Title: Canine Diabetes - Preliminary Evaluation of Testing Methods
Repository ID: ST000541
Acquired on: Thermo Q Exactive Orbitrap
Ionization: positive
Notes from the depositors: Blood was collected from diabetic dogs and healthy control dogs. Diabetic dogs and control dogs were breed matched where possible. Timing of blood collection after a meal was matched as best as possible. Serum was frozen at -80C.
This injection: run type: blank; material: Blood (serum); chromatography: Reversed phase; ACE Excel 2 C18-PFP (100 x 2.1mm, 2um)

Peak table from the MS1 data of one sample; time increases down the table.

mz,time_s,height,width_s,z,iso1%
141.649,352,1.4e5,3,-,-
132.003,353,2.6e5,164,-,-
85.088,353,2.2e5,3,-,-
167.977,353,1.7e5,335,-,-
108.112,353,1.0e5,2,-,-
211.002,353,1.0e5,34,-,-
130.008,353,3.0e5,79,-,-
176.013,353,1.2e5,57,-,-
129.053,353,1.4e5,23,-,-
134.045,354,1.3e5,41,-,-
82.022,354,9.6e4,2,-,-
195.968,354,1.0e5,68,-,-
150.014,355,6.0e5,87,-,-
82.022,355,1.2e5,1,-,-
158.003,355,5.9e5,91,-,-
146.150,355,4.2e5,1,3,33
113.964,356,6.5e5,390,-,-
172.956,356,2.9e5,111,-,-
180.989,356,2.4e5,53,-,-
129.054,356,1.2e5,26,-,-
146.150,359,3.9e5,1,3,38
146.150,360,4.5e5,1,-,-
202.180,360,6.2e5,2,1,13
99.014,361,1.5e5,9,-,-
90.055,363,4.6e5,35,-,-
82.022,363,1.3e5,9,-,-
146.150,364,4.3e5,1,3,23
199.996,364,1.1e5,83,-,-
124.076,365,1.2e5,4,-,-
129.979,365,1.2e5,376,-,-
157.083,366,6.2e5,3,1,7
99.014,366,1.8e5,5,-,-
119.001,369,1.6e5,80,-,-
83.536,369,1.1e5,97,-,-
82.022,370,1.5e5,8,-,-
183.062,371,1.3e5,3,-,-
129.536,371,1.0e5,3,-,-
125.060,371,2.2e5,6,-,-
143.118,372,1.6e5,3,-,-
138.091,374,2.1e5,2,-,-
131.081,375,2.2e5,48,-,-
256.058,375,1.3e5,3,-,-
155.080,375,2.2e5,3,-,-
118.122,375,5.5e5,5,1,7
109.074,375,1.8e5,3,-,-
137.069,375,1.3e5,3,-,-
173.103,375,1.1e5,3,-,-
120.081,375,2.8e5,3,-,-
100.033,375,4.8e5,131,-,-
129.066,375,1.1e5,72,-,-
101.528,376,1.9e5,101,-,-
191.139,376,1.3e5,2,-,-
162.998,377,6.1e5,125,-,-
82.537,377,6.0e5,114,-,-
173.078,378,1.1e5,28,-,-
108.081,380,3.6e5,8,-,-
123.080,387,3.7e5,10,-,-
185.626,387,2.1e5,5,2,23
152.947,388,9.4e4,345,-,-
212.110,389,1.5e5,3,1,18
150.091,390,1.5e5,3,-,-
140.107,392,2.1e5,10,-,-
159.112,395,1.5e5,2,-,-
89.507,395,6.2e5,29,-,-
166.122,396,1.1e5,13,-,-
90.507,396,9.3e4,6,-,-
99.014,397,2.7e5,39,-,-
119.049,397,2.3e5,2,-,-
99.080,397,2.0e5,3,-,-
128.054,397,1.3e5,3,-,-
134.045,398,3.1e5,2,-,-
77.999,398,1.5e5,45,-,-
240.180,398,3.7e5,2,1,12
212.149,399,1.6e5,2,-,-
438.416,399,1.4e5,9,-,-
90.507,399,1.0e5,3,-,-
150.091,400,2.6e5,3,-,-
190.993,400,1.6e5,120,-,-
236.110,401,3.4e5,2,1,16
90.548,402,9.4e4,9,-,-
89.507,402,6.7e5,5,-,-
186.185,402,2.1e5,2,1,14
234.123,403,1.4e5,5,1,18
152.107,404,2.4e5,2,1,13
90.506,405,9.3e4,5,-,-
236.110,405,5.8e5,2,1,16
247.166,406,1.5e5,10,-,-
124.112,407,1.7e5,2,-,-
90.507,407,1.2e5,2,-,-
82.022,407,3.0e5,29,-,-
137.096,407,1.1e5,9,-,-
123.093,408,9.6e4,3,-,-
102.061,408,1.0e5,11,-,-
240.105,408,3.5e5,2,1,18
89.507,409,7.8e5,12,-,-
97.514,409,3.1e5,238,-,-
152.128,409,1.8e5,2,-,-
180.159,409,1.7e5,2,-,-
142.122,409,9.6e4,3,-,-
170.117,409,1.6e5,2,-,-
